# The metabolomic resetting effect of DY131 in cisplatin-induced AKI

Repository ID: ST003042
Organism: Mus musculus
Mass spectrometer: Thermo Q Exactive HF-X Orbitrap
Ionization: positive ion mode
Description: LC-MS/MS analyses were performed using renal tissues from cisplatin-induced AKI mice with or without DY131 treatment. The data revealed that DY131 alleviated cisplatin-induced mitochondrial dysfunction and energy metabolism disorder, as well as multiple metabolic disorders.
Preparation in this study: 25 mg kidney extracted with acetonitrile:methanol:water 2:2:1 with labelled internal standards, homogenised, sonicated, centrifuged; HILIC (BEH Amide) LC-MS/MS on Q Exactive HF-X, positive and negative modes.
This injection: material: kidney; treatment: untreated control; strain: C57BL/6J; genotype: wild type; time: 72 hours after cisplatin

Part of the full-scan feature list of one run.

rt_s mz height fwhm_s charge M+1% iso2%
522 143.1 4.6e5 26 - - -
525 242.6 2.0e6 5 - - -
529 175.1 1.1e7 5 1 6 -
537 174.1 3.8e5 8 - - -
538 147.1 2.9e6 8 - - -
538 130.1 1.2e6 8 1 6 -
538 189.2 5.5e5 3 - - -
538 84.1 4.6e5 9 1 6 -
541 189.2 1.6e6 7 1 10 -
546 161.1 3.7e5 7 - - -
548 246.2 4.8e6 4 1 11 -
552 357.2 4.8e5 6 1 17 -
559 169.1 4.2e5 158 - - -
574 206.2 3.7e5 11 - - -
595 226.2 6.8e5 71 - - -
597 208.2 4.6e5 81 1 26 6
599 169.1 5.6e5 46 - - -
634 806.6 5.3e5 3 1 52 -
641 806.6 4.7e5 5 1 52 -
672 87.1 5.2e5 30 - - -
